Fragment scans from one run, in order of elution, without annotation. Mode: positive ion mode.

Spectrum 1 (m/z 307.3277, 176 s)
109.0612 <173>
109.1009 <1000>
119.0865 <158>
127.1115 <148>
128.0591 <194>
151.0756 <194>
233.1350 <146>
245.1522 <146>
305.1399 <192>
305.1642 <433>

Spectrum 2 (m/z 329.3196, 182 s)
97.0627 <476>
175.0669 <415>
193.1215 <364>
233.1390 <879>
249.1084 <409>
253.1050 <318>
271.1309 <324>
271.1677 <379>
312.1822 <330>
327.1483 <1000>

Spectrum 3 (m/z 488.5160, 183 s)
140.1161 <443>
167.1101 <689>
188.0682 <492>
319.1160 <475>
350.7084 <467>
353.1684 <451>
357.6587 <525>
413.2586 <607>
414.2682 <1000>
470.2898 <787>

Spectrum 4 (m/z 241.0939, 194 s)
107.0807 <86>
162.9722 <1000>
180.9850 <421>
196.0743 <87>
203.0651 <92>
205.0548 <102>
212.1069 <92>
213.1079 <87>
230.1017 <106>
235.9642 <91>

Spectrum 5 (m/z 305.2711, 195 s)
115.9870 <284>
117.0686 <362>
121.0975 <344>
225.1243 <344>
245.1091 <495>
247.1307 <1000>
248.1363 <376>
285.1830 <326>
289.1711 <289>
303.1552 <413>

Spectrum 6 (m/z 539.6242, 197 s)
188.1046 <335>
189.1722 <357>
200.1065 <319>
219.1415 <373>
229.1327 <1000>
230.1362 <411>
247.1430 <597>
361.1654 <327>
507.3514 <502>
537.3598 <342>

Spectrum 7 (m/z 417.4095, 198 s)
107.0518 <424>
197.0954 <528>
222.0805 <399>
239.0892 <368>
288.1392 <380>
289.1495 <436>
329.1408 <497>
341.1764 <479>
369.1652 <546>
415.2128 <1000>

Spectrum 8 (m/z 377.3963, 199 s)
109.1011 <79>
133.1002 <79>
155.0875 <81>
159.1184 <70>
203.1069 <88>
267.1626 <70>
313.1817 <71>
315.1912 <77>
339.1970 <69>
375.2134 <1000>

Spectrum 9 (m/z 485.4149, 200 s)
169.1001 <344>
199.1092 <454>
250.0517 <337>
295.1128 <1000>
299.1077 <687>
406.7123 <368>
409.2283 <454>
449.2266 <337>
457.4628 <350>
483.2517 <478>

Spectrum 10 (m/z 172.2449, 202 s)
94.0335 <406>
111.0182 <415>
116.1045 <1000>
125.1357 <399>
130.0091 <333>
130.1575 <700>
130.9923 <342>
156.0911 <358>
159.1113 <333>
160.9488 <399>

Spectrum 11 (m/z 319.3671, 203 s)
159.1150 <111>
162.9736 <1000>
163.9757 <90>
171.1353 <296>
239.1436 <106>
240.9868 <383>
257.1280 <92>
273.1805 <132>
275.2062 <99>
285.1845 <84>

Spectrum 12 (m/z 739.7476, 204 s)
149.0943 <104>
353.1790 <104>
377.2281 <116>
379.2028 <120>
381.2030 <1000>
382.2063 <297>
383.1980 <119>
389.2324 <196>
419.2498 <90>
420.2087 <92>

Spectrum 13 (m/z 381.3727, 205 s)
187.0957 <228>
195.0972 <238>
305.1360 <1000>
306.1352 <185>
307.1862 <176>
323.0483 <190>
361.2376 <192>
378.2424 <169>
379.2106 <570>
379.2439 <404>

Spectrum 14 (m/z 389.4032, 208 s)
93.0646 <765>
163.0712 <965>
175.0668 <871>
185.0949 <1000>
219.1001 <718>
308.1475 <706>
373.2095 <894>
387.1304 <1000>
387.1764 <671>
387.2172 <694>

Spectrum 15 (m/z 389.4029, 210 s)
143.0788 <449>
170.1079 <426>
173.9286 <358>
176.9914 <420>
206.8080 <392>
214.9884 <551>
289.6823 <346>
311.2305 <364>
387.1765 <1000>
387.2114 <653>

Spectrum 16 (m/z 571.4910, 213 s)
133.0968 <837>
139.0801 <546>
195.0588 <855>
210.0921 <537>
253.1355 <618>
283.1730 <528>
299.1140 <964>
363.1495 <528>
497.1890 <600>
569.2784 <1000>

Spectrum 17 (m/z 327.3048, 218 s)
135.0178 <526>
155.0393 <504>
175.1122 <526>
181.1020 <778>
247.0048 <603>
250.1152 <679>
281.1895 <565>
297.1490 <1000>
325.1431 <656>
325.2343 <908>

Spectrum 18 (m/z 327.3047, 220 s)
137.0951 <218>
233.1535 <255>
242.1053 <170>
249.1140 <416>
266.0975 <314>
297.1492 <1000>
298.1511 <314>
325.1552 <210>
325.2017 <207>
325.2301 <572>

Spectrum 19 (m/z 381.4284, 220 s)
119.0881 <151>
216.1139 <153>
219.1227 <161>
231.1661 <136>
245.2581 <136>
321.1511 <153>
330.2473 <134>
372.4230 <149>
379.2065 <780>
379.2448 <1000>

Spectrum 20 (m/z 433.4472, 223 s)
209.0841 <47>
224.7758 <55>
225.0921 <54>
301.1917 <53>
355.1871 <1000>
356.1870 <148>
357.1960 <50>
413.8106 <50>
431.2399 <83>
431.2862 <59>

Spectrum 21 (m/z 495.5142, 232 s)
223.0995 <188>
235.0981 <680>
236.0988 <230>
237.1191 <179>
253.1094 <451>
263.1202 <190>
267.1253 <944>
271.1137 <227>
285.1363 <1000>
298.6790 <179>

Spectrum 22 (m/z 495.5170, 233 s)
235.0992 <1000>
236.1012 <281>
252.1583 <153>
253.1098 <363>
254.1156 <155>
267.1239 <937>
268.1295 <222>
271.1234 <168>
285.1365 <563>
286.1405 <210>

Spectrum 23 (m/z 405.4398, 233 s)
151.0904 <191>
260.0939 <178>
306.1221 <194>
328.1853 <194>
329.1646 <185>
341.1548 <207>
362.1531 <194>
363.2483 <207>
366.1781 <175>
403.2470 <1000>

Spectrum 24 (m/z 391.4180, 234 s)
109.0983 <166>
149.0934 <217>
159.0766 <106>
191.0681 <98>
242.1112 <114>
253.1096 <127>
255.1722 <106>
267.1268 <98>
345.1364 <412>
389.2289 <1000>

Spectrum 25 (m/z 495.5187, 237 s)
235.0994 <798>
236.1021 <190>
253.1092 <305>
267.1263 <1000>
268.1302 <217>
271.1209 <122>
285.1371 <644>
286.1403 <144>
303.1466 <111>
463.2686 <106>

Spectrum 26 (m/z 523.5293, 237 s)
217.1329 <152>
218.1330 <120>
230.1445 <157>
231.1478 <148>
251.1565 <197>
273.1410 <448>
405.2929 <187>
489.3441 <405>
490.3472 <234>
521.3723 <1000>

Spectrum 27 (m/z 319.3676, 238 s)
147.0776 <154>
161.0910 <174>
162.9729 <757>
163.1486 <158>
180.9851 <195>
185.0959 <156>
191.1428 <184>
240.9878 <297>
283.2029 <350>
301.2159 <1000>

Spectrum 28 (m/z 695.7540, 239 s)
358.2162 <89>
359.2193 <1000>
359.2771 <77>
360.2186 <478>
361.1943 <278>
427.2263 <81>
469.2979 <73>
524.2448 <73>
615.2266 <75>
659.5641 <75>

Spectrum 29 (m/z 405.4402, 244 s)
151.0440 <346>
197.1349 <384>
315.1668 <384>
325.0961 <324>
355.1778 <308>
368.1685 <330>
368.1991 <497>
374.2192 <335>
401.2280 <308>
403.2437 <1000>

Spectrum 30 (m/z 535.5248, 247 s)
156.0940 <477>
159.1267 <524>
267.1142 <430>
269.1278 <446>
278.2115 <1000>
299.2780 <391>
353.1632 <414>
398.8816 <453>
407.2669 <406>
438.1287 <399>

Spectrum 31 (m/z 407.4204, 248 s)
85.8679 <135>
233.0882 <164>
279.1200 <170>
283.1135 <146>
284.1255 <135>
307.6668 <132>
329.1670 <161>
347.1613 <137>
376.2229 <130>
405.2600 <1000>

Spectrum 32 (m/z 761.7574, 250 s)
264.1343 <172>
273.1480 <254>
305.2009 <154>
381.1998 <177>
407.2371 <202>
425.2103 <167>
466.2434 <188>
504.2347 <156>
653.3306 <156>
759.4058 <1000>

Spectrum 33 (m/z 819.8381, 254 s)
213.0621 <74>
237.1340 <93>
329.1790 <66>
360.7803 <68>
413.8676 <73>
421.2334 <1000>
422.2359 <336>
423.2349 <160>
464.2045 <66>
489.2536 <66>

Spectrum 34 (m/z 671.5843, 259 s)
195.0579 <586>
274.0915 <1000>
281.0997 <680>
309.1341 <727>
367.1347 <555>
385.1404 <586>
395.1700 <695>
421.2315 <1000>
481.2060 <664>
669.3609 <617>

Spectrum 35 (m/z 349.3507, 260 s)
140.1428 <250>
184.9206 <197>
230.0909 <181>
264.1251 <181>
274.0895 <1000>
275.0962 <253>
299.2068 <184>
329.2347 <359>
330.3205 <278>
347.2484 <375>

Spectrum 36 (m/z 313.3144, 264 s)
149.0574 <747>
157.0992 <949>
165.0861 <798>
185.1889 <759>
211.0896 <683>
226.2291 <798>
249.1669 <683>
274.0844 <1000>
285.1373 <987>
311.1875 <924>

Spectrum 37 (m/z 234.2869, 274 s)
105.0339 <1000>
125.0569 <246>
150.0414 <283>
178.1229 <466>
191.0704 <351>
191.9571 <267>
202.1263 <262>
214.0081 <251>
217.0579 <246>
229.8620 <267>

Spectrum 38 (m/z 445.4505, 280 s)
153.1301 <469>
187.1138 <766>
199.1471 <495>
341.0686 <487>
372.1944 <487>
385.1931 <469>
385.2311 <1000>
416.2831 <487>
442.2224 <577>
443.3529 <531>

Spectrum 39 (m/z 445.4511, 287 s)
46.9821 <465>
159.1248 <446>
271.2025 <679>
302.1916 <465>
310.9468 <465>
334.1143 <482>
337.0998 <446>
355.2187 <616>
385.2337 <1000>
395.6864 <518>

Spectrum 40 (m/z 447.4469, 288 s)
107.0318 <131>
129.0689 <185>
148.9851 <139>
293.1599 <226>
342.1454 <141>
344.1396 <165>
382.6501 <141>
386.2309 <144>
427.2539 <154>
445.2558 <1000>

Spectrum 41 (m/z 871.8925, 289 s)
167.1040 <84>
198.0614 <85>
248.1089 <105>
263.1428 <85>
293.1486 <131>
447.2486 <1000>
448.2530 <298>
449.2511 <92>
485.2181 <87>
509.2837 <87>

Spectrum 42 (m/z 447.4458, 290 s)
165.0731 <582>
203.1571 <524>
223.1477 <524>
244.1010 <592>
266.2314 <572>
293.1577 <650>
370.1659 <543>
373.6579 <524>
381.2699 <563>
445.2500 <1000>

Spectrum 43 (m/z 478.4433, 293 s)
137.0608 <581>
195.0767 <524>
224.1270 <486>
251.1609 <762>
263.1563 <505>
305.1574 <600>
377.2094 <1000>
397.2029 <533>
471.8086 <609>
476.2580 <600>

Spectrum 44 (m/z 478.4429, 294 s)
151.0718 <761>
179.0771 <761>
228.1487 <896>
251.1648 <1000>
314.7767 <941>
390.2673 <836>
393.4460 <791>
399.2257 <776>
400.2123 <821>
402.1813 <970>

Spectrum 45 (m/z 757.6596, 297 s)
181.0795 <448>
281.1016 <1000>
299.1083 <608>
309.1285 <592>
381.2001 <424>
385.1480 <648>
395.1671 <880>
396.1656 <752>
481.2033 <680>
755.4053 <464>

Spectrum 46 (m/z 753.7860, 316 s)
139.0742 <788>
149.0988 <1000>
186.1274 <758>
216.9029 <803>
223.1351 <833>
227.1403 <788>
285.1954 <879>
420.2623 <894>
541.0938 <924>
720.4433 <849>

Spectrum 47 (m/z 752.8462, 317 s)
171.1117 <911>
207.1161 <1000>
251.2003 <839>
253.1626 <929>
373.0667 <857>
399.1981 <857>
447.2290 <982>
482.2218 <857>
602.2357 <893>
750.8043 <929>

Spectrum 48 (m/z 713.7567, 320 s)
177.0986 <394>
382.1915 <387>
491.9394 <401>
513.2979 <366>
589.2864 <394>
610.3188 <437>
709.4806 <394>
710.4874 <437>
711.3909 <1000>
711.4721 <430>

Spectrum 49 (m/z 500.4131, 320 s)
172.1213 <950>
248.7585 <1000>
255.1766 <950>
258.1701 <783>
274.1039 <800>
308.2336 <783>
331.7980 <833>
397.1446 <850>
424.2683 <816>
464.2018 <850>

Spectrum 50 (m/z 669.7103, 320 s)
151.1132 <632>
205.0932 <646>
274.1335 <759>
335.2248 <671>
371.0931 <620>
439.2310 <696>
534.7880 <620>
593.2897 <1000>
594.2837 <683>
667.2367 <961>

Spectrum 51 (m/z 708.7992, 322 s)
149.0580 <567>
159.0745 <589>
233.1890 <1000>
412.7197 <622>
506.8663 <567>
553.2868 <600>
564.9743 <667>
646.5037 <589>
647.3337 <578>
705.3946 <755>

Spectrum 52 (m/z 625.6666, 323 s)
197.1440 <459>
219.1086 <426>
228.1392 <467>
321.0665 <467>
341.1639 <435>
353.2991 <582>
383.3240 <435>
424.8844 <566>
576.8127 <418>
607.2518 <1000>

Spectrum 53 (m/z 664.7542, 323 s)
247.2040 <714>
277.2136 <960>
369.1939 <935>
451.1751 <701>
483.8561 <701>
536.3624 <805>
561.2299 <792>
576.1938 <753>
612.6998 <727>
647.4308 <1000>

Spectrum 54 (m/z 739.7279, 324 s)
195.0598 <571>
222.1530 <507>
265.1031 <736>
279.1175 <486>
353.2060 <579>
397.2377 <600>
398.2408 <493>
437.2579 <464>
453.2609 <557>
721.3845 <1000>

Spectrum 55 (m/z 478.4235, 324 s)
119.0841 <136>
154.1215 <148>
157.0391 <207>
189.0661 <146>
211.0861 <168>
271.1092 <561>
460.2027 <1000>
461.2053 <270>
462.1994 <407>
464.1991 <158>

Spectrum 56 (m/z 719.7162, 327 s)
192.1197 <280>
284.1233 <388>
311.1963 <257>
359.1931 <565>
459.2448 <1000>
460.2514 <542>
523.7968 <257>
540.3290 <262>
716.4055 <308>
717.4418 <369>

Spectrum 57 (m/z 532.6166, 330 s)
151.1229 <257>
173.1068 <268>
178.1142 <298>
221.1398 <263>
223.0615 <263>
223.1120 <257>
277.2139 <338>
321.2570 <288>
426.1762 <273>
515.3554 <1000>

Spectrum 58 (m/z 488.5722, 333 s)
121.0634 <657>
147.0873 <524>
166.0899 <515>
292.1826 <562>
359.2192 <505>
360.2076 <715>
383.2818 <524>
465.2231 <600>
471.3365 <1000>
472.3322 <648>

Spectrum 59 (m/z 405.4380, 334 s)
134.9884 <793>
151.0766 <793>
199.0965 <825>
261.8023 <809>
276.2397 <762>
278.8387 <841>
282.8838 <1000>
319.2335 <777>
333.1989 <809>
356.6626 <825>

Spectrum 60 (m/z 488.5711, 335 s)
177.1330 <423>
233.1862 <482>
288.1083 <430>
293.1186 <423>
300.1406 <423>
359.2082 <679>
377.9592 <438>
407.2198 <679>
471.3289 <963>
472.3293 <1000>

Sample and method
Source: Cyanobacteria
Mass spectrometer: maXis
Study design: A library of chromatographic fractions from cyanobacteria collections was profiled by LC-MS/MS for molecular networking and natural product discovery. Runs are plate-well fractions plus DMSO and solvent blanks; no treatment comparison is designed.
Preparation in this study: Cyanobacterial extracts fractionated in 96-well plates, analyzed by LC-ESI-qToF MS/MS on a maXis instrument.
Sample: method: LC-ESI-qToF MS/MS, maXis
Project: Cyanobacteria
